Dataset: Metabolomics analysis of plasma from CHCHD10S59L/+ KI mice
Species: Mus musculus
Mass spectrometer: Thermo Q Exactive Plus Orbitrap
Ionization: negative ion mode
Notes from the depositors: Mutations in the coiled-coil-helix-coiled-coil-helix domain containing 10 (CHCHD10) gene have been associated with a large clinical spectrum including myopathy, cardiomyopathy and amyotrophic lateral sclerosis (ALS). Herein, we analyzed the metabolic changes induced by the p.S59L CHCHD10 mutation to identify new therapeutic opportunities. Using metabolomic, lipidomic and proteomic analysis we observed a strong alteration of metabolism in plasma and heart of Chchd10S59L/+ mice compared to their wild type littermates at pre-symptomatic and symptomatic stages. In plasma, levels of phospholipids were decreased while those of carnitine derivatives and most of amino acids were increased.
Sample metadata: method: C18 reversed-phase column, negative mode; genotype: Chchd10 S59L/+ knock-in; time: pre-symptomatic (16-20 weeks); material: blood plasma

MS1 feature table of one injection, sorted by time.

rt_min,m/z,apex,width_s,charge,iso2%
4.23,118.926,2.5e5,4,-,-
4.25,235.072,2.1e5,5,1,-
4.25,177.076,1.7e5,5,-,-
4.29,347.099,2.7e5,5,1,-
4.29,118.926,2.5e5,2,-,-
4.30,99.925,4.5e5,14,-,-
4.30,161.849,1.4e5,110,-,-
4.32,118.926,2.2e5,1,-,-
4.32,179.936,2.6e5,337,-,-
4.33,205.839,7.7e5,109,-,-
4.33,113.925,1.9e5,41,-,-
4.35,209.834,2.3e5,110,-,-
4.38,118.926,2.4e5,4,-,-
4.44,118.926,2.2e5,1,-,-
4.46,118.926,2.7e5,3,-,-
4.48,113.925,1.9e5,7,-,-
4.48,285.910,2.1e5,111,-,-
4.53,113.925,2.1e5,9,-,-
4.54,308.099,2.2e5,363,-,-
4.54,353.011,2.5e5,20,-,-
4.54,257.914,1.4e5,112,-,-
4.56,118.926,2.5e5,4,-,-
4.59,118.926,2.5e5,2,-,-
4.64,117.018,2.6e5,33,1,-
4.65,118.926,2.4e5,3,-,-
4.65,369.006,8.1e5,24,1,-
4.66,197.902,3.0e5,260,-,-
4.68,227.894,2.1e5,262,-,-
4.69,118.926,2.5e5,1,-,-
4.69,229.874,1.5e5,111,-,-
4.71,118.926,2.5e5,2,-,-
4.72,241.921,1.8e5,4,-,-
4.72,117.055,1.0e6,4,1,-
4.73,261.979,2.5e5,4,-,-
4.73,73.028,1.5e5,6,-,-
4.74,118.926,2.5e5,3,-,-
4.77,118.926,2.3e5,1,-,-
4.80,97.065,1.5e5,3,-,-
4.80,118.926,2.6e5,2,-,-
4.81,294.085,2.5e5,3,1,-
4.82,134.046,2.2e5,4,-,-
4.82,248.079,1.5e5,3,-,-
4.84,118.926,2.5e5,3,-,-
4.85,117.055,9.1e5,4,1,-
4.85,159.065,2.6e5,8,-,-
4.85,261.979,2.5e5,5,1,-
4.85,241.921,2.0e5,4,-,-
4.85,99.925,5.2e5,34,-,-
4.86,113.925,2.6e5,20,-,-
4.87,61.987,2.9e5,59,-,-
4.88,235.082,3.1e5,5,1,-
4.89,309.110,4.6e5,3,1,-
4.90,118.926,2.4e5,2,-,-
4.91,61.987,2.4e5,3,-,-
4.92,119.034,4.2e5,106,-,-
4.92,217.865,4.5e5,110,-,-
4.92,157.862,3.6e5,190,-,-
4.93,328.046,2.5e5,3,1,-
4.94,117.918,1.5e5,28,-,-
4.99,326.125,1.0e6,5,1,-
5.00,236.093,2.6e5,5,-,-
5.01,164.071,4.1e5,5,-,-
5.01,118.926,2.8e5,1,-,-
5.01,188.092,1.6e5,5,-,-
5.02,113.925,2.4e5,3,-,-
5.03,215.868,6.7e5,110,-,-
5.03,231.932,3.8e5,401,-,-
5.03,146.938,2.2e5,316,-,-
5.04,161.081,1.7e5,4,-,-
5.07,118.926,2.9e5,1,-,-
5.10,313.057,7.8e5,5,1,-
5.10,113.023,2.3e5,130,-,-
5.12,118.926,2.6e5,3,-,-
5.13,277.060,3.5e5,3,1,28
5.13,386.006,1.7e5,3,-,-
5.14,365.948,2.2e5,3,1,61
5.16,118.926,2.9e5,3,-,-
5.16,125.872,1.5e5,64,-,-
5.17,219.845,1.7e5,110,-,-
5.19,118.926,2.4e5,1,-,-
5.23,61.987,2.9e5,21,-,-
5.23,118.926,2.8e5,2,-,-
5.25,117.918,1.8e5,15,-,-
5.26,394.011,4.6e5,4,1,-
5.26,116.049,4.1e5,3,-,-
5.26,187.061,2.9e5,5,1,-
5.26,261.042,2.6e5,3,1,32
5.26,186.077,1.9e5,10,-,-
5.26,339.058,1.7e5,4,1,-
5.26,407.173,5.5e5,2,1,-
5.26,429.155,4.1e5,2,1,-
5.26,552.096,2.8e5,2,1,-
5.26,336.950,2.6e5,3,1,-
5.26,351.014,1.7e5,4,1,-
5.26,333.041,4.2e5,4,1,-
5.26,287.044,3.8e5,4,-,-
5.26,117.018,2.9e5,35,-,-
5.26,338.947,2.9e5,3,1,69
5.29,119.034,3.8e5,2,-,-
5.30,113.925,3.4e5,25,-,-
5.30,119.034,3.5e5,1,-,-
5.32,118.926,2.7e5,6,-,-
5.32,204.981,4.6e5,6,1,-
5.32,100.003,2.6e5,3,-,-
5.33,262.034,2.2e5,3,-,-
5.33,298.105,2.9e5,3,1,-
5.35,118.926,2.5e5,1,-,-
5.36,61.987,2.9e5,10,-,-
5.38,159.859,2.1e5,40,-,-
5.39,219.845,1.7e5,97,-,-
5.39,119.034,4.3e5,29,-,-
5.40,118.926,2.7e5,3,-,-
5.41,117.918,1.8e5,17,-,-
5.41,213.004,5.9e5,5,1,-
5.41,185.042,2.0e5,7,-,-
5.41,169.014,1.7e5,5,-,-
5.42,122.893,3.7e5,54,-,-
5.42,118.926,2.7e5,2,-,-
5.43,261.979,2.6e5,12,1,-
5.45,118.926,2.6e5,3,-,-
5.46,102.956,1.5e5,47,-,-
5.47,61.987,2.8e5,2,-,-
5.48,303.147,1.8e5,2,1,-
5.51,118.926,2.5e5,2,-,-
5.54,157.862,3.3e5,40,-,-
5.55,118.926,2.7e5,2,-,-
5.55,209.834,2.1e5,39,-,-
5.56,315.073,1.5e5,4,-,-
5.57,118.926,2.6e5,3,-,-
5.57,428.112,2.9e5,3,1,34
5.60,205.839,6.1e5,38,-,-
5.63,113.925,3.3e5,17,-,-
5.63,117.918,2.0e5,9,-,-
5.64,342.969,1.5e5,3,-,-
5.65,172.829,9.1e5,326,-,-
5.65,184.061,4.5e5,3,1,-
5.65,271.015,3.1e5,3,-,-
5.65,225.088,2.6e5,4,1,-
5.65,306.992,1.9e5,3,-,-
5.65,146.081,1.4e5,3,-,-
5.65,286.091,7.0e5,3,1,-
5.65,318.029,3.0e5,3,1,12
5.65,317.021,2.1e5,3,-,-
5.70,61.987,3.1e5,21,-,-
5.73,146.053,3.3e5,10,-,-
5.74,357.083,2.9e5,3,1,-
5.74,202.018,1.5e5,5,-,-
5.75,254.115,1.5e5,4,1,-
5.78,200.092,2.6e5,3,1,-
5.79,118.926,3.0e5,5,-,-
5.79,266.067,2.0e5,4,1,-
5.79,117.918,1.9e5,9,-,-
5.79,387.115,1.7e5,1,-,-
5.81,117.055,4.3e5,12,-,-
5.81,119.034,4.4e5,9,-,-
5.81,113.925,3.4e5,18,-,-
5.82,118.926,2.7e5,2,-,-
5.82,365.136,3.5e5,4,1,-
5.84,329.088,2.7e5,3,1,-
5.86,189.076,1.5e5,4,-,-
5.87,118.926,2.8e5,3,-,-
5.88,197.808,6.9e5,1,-,-
5.88,207.836,6.1e5,39,-,-
5.88,342.000,5.4e5,1,-,-
5.88,195.810,5.4e5,1,-,-
5.88,160.841,3.6e5,15,-,-
5.88,199.805,3.2e5,1,-,-
5.88,162.838,3.0e5,18,-,-
5.88,215.033,3.0e5,1,-,-
5.88,215.067,2.4e5,1,-,-
5.89,118.926,2.6e5,1,-,-
5.91,117.918,2.0e5,10,-,-
5.91,118.926,2.8e5,1,-,-
5.93,168.066,2.2e5,6,-,-
5.93,164.035,1.9e5,9,-,-
5.94,61.987,3.2e5,9,-,-
5.94,118.926,2.7e5,4,-,-
5.94,395.194,3.4e5,9,1,-
5.95,93.033,6.7e5,3,1,-
5.99,129.055,1.8e5,15,-,-
5.99,287.017,2.4e5,2,-,-
6.00,118.926,2.8e5,3,-,-
6.02,187.061,2.4e5,7,-,-
6.02,117.918,1.9e5,2,-,-
6.02,135.044,1.5e5,4,-,-
6.03,325.974,1.6e5,4,-,-
6.03,249.038,3.6e5,4,1,-
6.03,163.039,1.8e5,4,1,-
6.05,118.926,2.7e5,2,-,-
6.06,202.108,2.3e5,3,-,-
6.08,61.987,3.2e5,10,-,-
6.08,179.034,2.1e5,14,1,-
6.09,118.926,2.8e5,1,-,-
6.09,114.933,5.4e5,101,-,-
6.10,117.918,2.2e5,7,-,-
6.10,187.941,1.6e5,359,-,-
6.11,157.050,1.6e5,4,-,-
6.13,382.101,2.1e5,3,1,-
6.19,118.926,3.1e5,4,-,-
6.19,289.974,3.0e5,60,1,-
6.20,204.981,2.6e5,11,-,-
6.22,118.926,2.6e5,1,-,-
6.23,101.060,4.9e5,57,1,-
6.25,131.070,2.6e5,4,-,-
6.27,259.130,4.3e5,3,1,-
6.27,61.987,3.2e5,28,-,-
6.28,167.032,8.2e5,44,-,-
6.28,202.108,6.8e5,3,1,-
6.28,119.034,4.0e5,37,-,-
6.29,156.066,7.5e5,4,1,-
6.29,118.926,2.7e5,2,-,-
6.29,117.918,2.2e5,16,-,-
6.29,180.030,2.3e5,4,1,-
6.30,274.003,1.5e5,9,-,-
6.32,118.926,2.9e5,2,-,-
6.32,146.053,4.1e5,41,-,-
6.33,229.003,1.7e5,41,-,-
6.34,158.081,6.4e5,5,1,-
6.34,83.049,1.5e5,45,-,-
6.39,144.045,3.1e5,5,-,-
6.39,276.157,5.4e5,6,1,-
6.40,262.141,3.0e5,6,1,-
6.40,118.926,2.6e5,2,-,-
6.40,224.056,1.7e5,3,-,-
6.42,266.128,2.0e5,7,1,-
6.42,118.926,2.8e5,1,-,-
6.43,125.023,2.6e5,6,-,-
6.43,169.013,8.2e5,4,1,-
6.44,118.926,3.0e5,1,-,-
6.44,199.061,1.6e5,4,1,-
6.45,118.926,3.0e5,1,-,-
6.45,189.076,2.0e5,7,-,-
6.48,118.926,2.8e5,1,-,-
6.50,281.112,2.0e5,3,-,-
6.50,125.872,1.6e5,142,-,-
6.50,171.066,1.7e5,27,1,-
6.51,219.087,6.5e5,24,1,-
6.51,222.077,7.0e5,3,1,-
6.53,285.182,2.8e5,3,1,-
6.53,118.926,2.8e5,3,-,-
6.54,117.918,2.2e5,9,-,-
6.55,156.066,1.5e5,4,-,-
6.56,122.893,3.7e5,99,-,-
6.56,359.099,1.9e5,3,1,-
6.57,118.926,2.8e5,4,-,-
6.58,226.070,1.6e5,4,-,-
6.58,119.034,4.1e5,22,-,-
6.60,174.022,4.7e5,7,-,-
6.60,215.868,7.6e5,120,-,-
6.60,136.871,3.3e5,166,-,-
6.60,337.145,1.7e5,3,1,-
6.61,217.865,4.7e5,162,-,-
6.63,212.093,2.4e5,3,1,-
6.63,178.864,1.4e5,156,-,-
6.64,180.861,1.5e5,159,-,-
6.65,269.067,7.4e5,5,1,-
6.67,118.926,2.5e5,1,-,-
6.70,162.019,1.7e5,3,-,-
6.71,118.926,2.8e5,2,-,-
6.71,232.976,2.1e5,10,1,-
6.73,202.108,8.5e5,4,1,-
6.74,134.874,2.8e5,114,-,-
6.74,118.926,2.9e5,2,-,-
6.77,289.051,1.4e5,4,-,-
6.77,321.149,3.3e5,3,1,-
6.77,372.974,1.7e5,3,-,-
6.77,182.045,1.0e6,3,1,-
6.77,250.033,6.0e5,3,1,-
6.77,123.031,4.6e5,3,1,5
6.77,122.024,2.4e5,6,-,-
6.77,206.043,1.7e5,3,-,-
6.78,118.926,3.0e5,4,-,-
6.78,272.016,1.6e5,3,-,-
6.79,314.209,3.2e5,3,1,-
6.83,118.926,2.8e5,2,-,-
6.85,83.049,1.4e5,5,-,-
6.86,127.039,4.7e5,4,1,-
6.87,118.926,2.9e5,1,-,-
6.87,96.968,4.6e5,121,-,-
6.90,244.119,5.1e5,5,1,-
6.90,299.078,4.2e5,3,1,-
6.90,146.960,3.5e5,114,-,-
6.91,279.102,4.4e5,4,1,-
6.91,137.023,1.9e5,6,-,-
6.92,175.097,1.7e5,4,-,-
6.92,118.926,2.7e5,4,-,-
6.95,61.987,3.2e5,68,-,-
6.95,315.097,2.9e5,3,-,-
6.95,251.114,2.5e5,9,-,-
6.98,143.070,1.6e5,3,-,-
6.99,118.926,2.9e5,5,-,-
7.01,303.063,1.5e5,4,-,-
7.02,226.070,4.4e5,4,1,-
7.03,178.977,1.8e5,289,-,-
7.03,118.926,2.9e5,3,-,-
7.04,188.986,4.2e5,9,-,-
7.04,246.992,4.8e5,9,-,-
7.06,323.135,3.0e5,3,1,-
7.07,157.050,1.7e5,6,-,-
7.10,118.926,3.0e5,5,-,-
7.11,246.039,1.8e5,4,-,-
7.12,117.918,2.6e5,41,-,-
7.12,187.873,1.5e5,91,-,-
7.13,220.065,2.8e5,4,1,-
7.14,268.081,2.7e5,8,1,-
7.14,156.102,1.8e5,7,-,-
7.15,234.077,2.1e5,4,-,-
7.16,118.926,3.1e5,2,-,-
7.18,119.034,4.1e5,20,-,-
7.20,118.926,2.7e5,2,-,-
7.21,220.061,1.7e5,3,1,-
7.26,119.034,4.1e5,7,-,-
7.27,252.088,5.9e5,3,1,-
7.27,244.119,4.4e5,6,-,-
7.29,273.146,1.7e5,4,-,-
7.29,314.173,4.9e5,3,1,-
7.29,201.076,3.9e5,16,1,-
7.30,363.026,3.4e5,3,1,-
7.30,317.021,2.5e5,3,-,-
7.30,302.056,2.3e5,3,-,-
7.30,308.073,2.0e5,3,-,-
7.30,230.057,1.7e5,3,-,-
7.31,180.033,5.2e5,9,1,-
7.31,111.080,3.2e5,3,1,-
7.31,272.024,2.6e5,3,-,-
7.31,203.092,2.0e5,12,-,-
7.32,202.054,2.0e5,5,-,-
7.35,118.926,3.0e5,10,-,-
7.38,217.017,4.3e5,5,-,-
7.38,119.034,4.0e5,3,-,-
7.39,131.070,4.4e5,4,1,-
7.40,118.926,2.9e5,4,-,-
7.43,201.889,1.6e5,16,-,-
7.45,119.034,3.8e5,2,-,-
7.46,332.126,1.6e5,3,1,-
7.47,252.979,3.2e5,6,-,-
7.48,170.082,4.1e5,4,1,-
7.48,232.993,1.9e5,7,-,-
7.49,246.992,7.5e5,7,1,6
7.49,317.092,2.0e5,8,1,-
7.49,118.926,2.9e5,4,-,-
7.49,90.932,2.2e5,415,-,-
7.50,227.997,2.6e5,6,-,-
7.51,119.034,3.9e5,5,-,-
7.54,202.018,1.6e5,5,-,-
7.55,181.048,5.3e5,24,-,-
7.55,107.049,4.3e5,3,-,-
7.55,243.135,7.6e5,3,1,-
7.55,151.039,3.4e5,4,-,-
7.55,134.874,2.5e5,51,-,-
7.55,202.108,2.0e5,3,-,-
7.56,160.069,3.2e5,25,-,-
7.57,114.933,5.3e5,15,-,-
7.57,203.056,1.9e5,20,-,-
7.57,99.925,8.8e5,167,-,-
7.57,134.864,2.4e5,151,-,-
7.58,293.125,3.6e5,3,1,-
7.58,299.198,2.2e5,3,1,-
7.59,118.991,1.5e5,18,-,-
7.60,331.141,3.1e5,7,-,-
7.60,118.926,2.8e5,4,-,-
7.61,285.135,1.8e5,6,-,-
7.62,328.990,2.8e5,3,1,66
7.62,162.982,1.5e5,18,-,-
7.63,318.961,1.5e5,4,-,-
7.63,172.040,7.8e5,4,1,-
7.64,114.933,5.2e5,17,-,-
7.64,119.034,4.3e5,11,-,-
7.64,118.926,3.1e5,3,-,-
7.64,200.986,1.8e5,6,-,-
7.67,231.992,5.2e5,9,-,-
7.67,118.926,2.8e5,2,-,-
7.68,295.140,3.1e5,4,1,-
7.68,210.077,1.6e5,3,-,-
7.70,216.124,2.9e5,3,1,-
7.71,117.918,3.1e5,30,-,-
7.72,119.034,3.7e5,2,-,-
7.72,155.071,1.7e5,4,-,-
7.72,293.125,1.7e5,4,-,-
7.73,118.926,3.0e5,6,-,-
7.75,188.092,9.9e5,4,-,-
7.75,113.023,2.4e5,49,-,-
7.75,119.034,3.8e5,2,-,-
7.75,299.198,2.6e5,3,1,-
7.75,452.170,2.3e5,4,1,-
7.75,74.023,1.6e5,2,-,-
7.76,395.060,5.1e5,4,1,-
7.76,186.113,4.4e5,19,-,-
7.76,117.918,2.9e5,2,-,-
7.76,244.119,2.4e5,9,1,-
7.77,260.054,5.7e5,4,1,-
7.77,226.108,1.7e5,5,-,-
7.77,61.987,3.1e5,8,-,-
7.77,190.928,2.5e5,314,-,-
7.77,151.039,2.0e5,5,-,-
7.78,336.073,1.6e5,4,-,-
7.80,118.926,3.2e5,1,-,-
7.81,171.066,2.3e5,7,-,-
7.81,233.103,2.5e5,10,-,-
7.82,117.918,2.9e5,7,-,-
